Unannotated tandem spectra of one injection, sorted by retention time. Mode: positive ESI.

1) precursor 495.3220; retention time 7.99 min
DOMINANT [>40%] at m/z 311.296; 495.324.
INTERMEDIATE [10-40%] at m/z 89.059; 312.300.
MINOR [<10%] at m/z 80.054; 133.087; 177.110; 221.139; 267.270; 311.253; 313.305; 353.212; 363.782.

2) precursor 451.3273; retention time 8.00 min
DOMINANT [>40%] at m/z 311.294.
INTERMEDIATE [10-40%] at m/z 89.059; 133.087; 177.113; 312.299.
MINOR [<10%] at m/z 83.083; 111.115; 155.101; 175.095; 221.136; 227.204; 265.165; 267.267; 268.274; 313.309; 448.788.

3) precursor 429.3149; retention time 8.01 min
DOMINANT [>40%] at m/z 177.115; 311.294.
INTERMEDIATE [10-40%] at m/z 89.059; 133.084; 171.138; 426.780; 427.367.
MINOR [<10%] at m/z 89.041; 95.087; 111.115; 123.118; 124.082; 178.122; 221.129; 227.190; 267.265; 312.302; 325.250.

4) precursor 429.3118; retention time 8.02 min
DOMINANT [>40%] at m/z 311.294.
INTERMEDIATE [10-40%] at m/z 89.059; 133.085; 166.049; 171.137; 177.108; 221.141; 312.294; 427.356.
MINOR [<10%] at m/z 102.066; 109.100; 111.114; 138.052; 199.127; 199.169; 227.202; 228.200; 313.301.

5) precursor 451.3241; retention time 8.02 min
DOMINANT [>40%] at m/z 311.296.
INTERMEDIATE [10-40%] at m/z 89.058; 171.143; 312.300.
MINOR [<10%] at m/z 81.072; 113.134; 131.067; 133.088; 137.132; 146.103; 177.111; 183.172; 196.093; 267.169; 267.271; 283.185; 422.358; 449.305.

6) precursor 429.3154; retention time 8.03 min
DOMINANT [>40%] at m/z 311.295.
INTERMEDIATE [10-40%] at m/z 89.059; 133.085; 166.051; 312.303.
MINOR [<10%] at m/z 87.044; 102.066; 103.043; 107.073; 111.118; 120.084; 131.070; 165.095; 165.167; 177.116; 227.200; 284.279; 427.327.

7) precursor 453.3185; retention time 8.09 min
DOMINANT [>40%] at m/z 453.323.
INTERMEDIATE [10-40%] at m/z 311.298.
MINOR [<10%] at m/z 99.078; 116.994; 121.099; 145.010; 187.095; 203.175; 260.015; 285.243; 330.354; 337.285; 353.221; 387.736; 410.283; 451.786.

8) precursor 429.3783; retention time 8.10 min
DOMINANT [>40%] at m/z 165.092; 311.295.
INTERMEDIATE [10-40%] at m/z 312.302.
MINOR [<10%] at m/z 103.041; 122.101; 131.067; 133.082; 134.103; 137.098; 143.086; 166.048; 166.101; 177.109; 203.185; 205.125; 427.278; 427.353; 429.379.

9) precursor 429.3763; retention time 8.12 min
DOMINANT [>40%] at m/z 165.092; 311.292.
INTERMEDIATE [10-40%] at m/z 166.097; 429.376.
MINOR [<10%] at m/z 122.071; 124.118; 163.176; 166.050; 179.106; 211.146; 213.160; 312.297; 329.254; 336.324; 337.337; 409.339; 427.267; 427.295.

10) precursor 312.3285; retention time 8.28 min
DOMINANT [>40%] at m/z 312.328.
MINOR [<10%] at m/z 84.088; 85.100; 87.045; 93.068; 98.108; 153.110; 161.134; 163.145; 171.939; 202.892; 205.197; 221.061; 240.158; 266.743; 271.282; 295.220; 310.317.

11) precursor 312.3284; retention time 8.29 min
DOMINANT [>40%] at m/z 312.326.
MINOR [<10%] at m/z 85.099; 117.086; 123.116; 149.131; 155.088; 167.135; 172.168; 177.162; 209.190; 243.060; 247.239; 270.274; 281.060; 293.195; 294.259; 296.297; 310.300.

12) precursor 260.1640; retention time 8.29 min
DOMINANT [>40%] at m/z 260.162.
INTERMEDIATE [10-40%] at m/z 175.066.
MINOR [<10%] at m/z 174.054; 179.110; 229.052; 258.285.

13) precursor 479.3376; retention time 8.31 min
DOMINANT [>40%] at m/z 311.295; 479.335.
INTERMEDIATE [10-40%] at m/z 312.298; 461.386.
MINOR [<10%] at m/z 98.983; 133.086; 233.182; 312.259; 462.383.

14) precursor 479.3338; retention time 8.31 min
DOMINANT [>40%] at m/z 311.295; 479.334.
INTERMEDIATE [10-40%] at m/z 312.300; 461.384.
MINOR [<10%] at m/z 89.057; 98.982; 341.218; 462.382; 476.354.

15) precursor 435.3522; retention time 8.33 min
DOMINANT [>40%] at m/z 98.983; 311.294.
INTERMEDIATE [10-40%] at m/z 100.989; 116.993; 197.010; 312.300.
MINOR [<10%] at m/z 151.098; 170.083; 175.153; 180.979; 193.164; 217.017; 237.181; 279.236; 313.312; 385.924; 418.371; 433.299.

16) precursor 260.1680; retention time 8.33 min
DOMINANT [>40%] at m/z 260.166.
INTERMEDIATE [10-40%] at m/z 175.063; 258.269.
MINOR [<10%] at m/z 130.063; 146.057; 160.070; 189.076; 200.172.

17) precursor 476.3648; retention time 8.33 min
DOMINANT [>40%] at m/z 311.298.
INTERMEDIATE [10-40%] at m/z 135.119; 283.263; 312.298; 429.360.
MINOR [<10%] at m/z 81.068; 98.986; 116.997; 175.132; 177.085; 341.355; 350.735; 395.130; 435.367; 459.369; 461.380; 473.308; 473.355.

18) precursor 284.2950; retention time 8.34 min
DOMINANT [>40%] at m/z 284.298.
MINOR [<10%] at m/z 85.098; 103.075; 135.115; 186.157; 187.147; 203.889; 226.191; 228.106; 259.889.

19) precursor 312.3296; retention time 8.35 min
DOMINANT [>40%] at m/z 312.327.
MINOR [<10%] at m/z 137.129; 145.067; 159.119; 160.120; 167.173; 171.117; 186.180; 270.276; 310.316.

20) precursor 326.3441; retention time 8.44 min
DOMINANT [>40%] at m/z 284.293; 326.342.
INTERMEDIATE [10-40%] at m/z 285.304; 286.300.
MINOR [<10%] at m/z 83.088; 91.055; 97.103; 98.983; 113.129; 180.139; 237.084; 267.272; 279.235; 279.899; 282.316; 284.810; 324.311; 324.363.

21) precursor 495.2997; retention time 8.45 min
DOMINANT [>40%] at m/z 98.987; 495.303.
INTERMEDIATE [10-40%] at m/z 149.131; 172.147; 265.245; 433.326; 491.869; 493.355; 493.417; 493.548.
MINOR [<10%] at m/z 121.101; 143.104; 397.302; 418.260; 450.043; 465.371; 492.364; 493.228.

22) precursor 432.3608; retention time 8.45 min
DOMINANT [>40%] at m/z 98.984; 191.107; 432.360.
INTERMEDIATE [10-40%] at m/z 151.077; 152.081; 164.083; 189.091; 192.109; 311.298; 414.339; 415.358.
MINOR [<10%] at m/z 116.997; 165.089; 194.998; 203.107; 213.006; 295.298; 325.317.

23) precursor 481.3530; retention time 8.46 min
DOMINANT [>40%] at m/z 481.351.
MINOR [<10%] at m/z 111.115; 115.070; 119.090; 133.102; 195.213; 215.141; 225.076; 250.091; 283.263; 313.270; 339.268; 370.267; 435.374; 464.271; 464.356; 479.310; 479.445.

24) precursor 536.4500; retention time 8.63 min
DOMINANT [>40%] at m/z 311.294.
INTERMEDIATE [10-40%] at m/z 312.297.
MINOR [<10%] at m/z 85.104; 87.043; 165.091; 170.115; 209.142; 238.022; 281.298; 282.273; 285.011; 311.248; 313.301; 355.328; 443.366; 515.382; 519.433; 534.393.

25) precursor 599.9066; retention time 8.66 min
DOMINANT [>40%] at m/z 227.200.
MINOR [<10%] at m/z 83.085; 87.044; 89.060; 99.973; 133.091; 134.090; 165.094; 185.121; 199.170; 228.202; 281.253; 300.263; 596.392; 596.422; 597.430; 597.462; 597.518.

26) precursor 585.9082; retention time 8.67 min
DOMINANT [>40%] at m/z 227.202.
INTERMEDIATE [10-40%] at m/z 228.203; 585.905.
MINOR [<10%] at m/z 255.231; 256.231; 582.905; 583.430.

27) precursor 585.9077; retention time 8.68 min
DOMINANT [>40%] at m/z 227.201.
INTERMEDIATE [10-40%] at m/z 228.206; 585.911.
MINOR [<10%] at m/z 89.059; 199.168; 255.232; 311.291; 558.022; 583.432.

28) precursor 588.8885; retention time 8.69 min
DOMINANT [>40%] at m/z 227.200; 588.888.
INTERMEDIATE [10-40%] at m/z 228.204; 311.294; 585.907; 586.411; 586.909.
MINOR [<10%] at m/z 183.175; 255.235; 301.200; 339.327.

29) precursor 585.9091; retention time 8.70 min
DOMINANT [>40%] at m/z 227.201.
INTERMEDIATE [10-40%] at m/z 228.204; 585.910.
MINOR [<10%] at m/z 199.171; 558.009; 583.425; 583.937.

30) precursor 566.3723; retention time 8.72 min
DOMINANT [>40%] at m/z 227.202; 566.373.
INTERMEDIATE [10-40%] at m/z 228.204; 564.395.
MINOR [<10%] at m/z 165.092; 199.175; 227.164; 282.280; 301.708; 310.314; 311.280; 311.302; 555.884; 563.898.

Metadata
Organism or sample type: Homo sapiens
Instrument: maXis
Study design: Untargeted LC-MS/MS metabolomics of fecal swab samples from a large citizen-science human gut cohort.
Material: feces
Extract: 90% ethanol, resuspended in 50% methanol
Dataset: AmericanGut3K dataset
Repository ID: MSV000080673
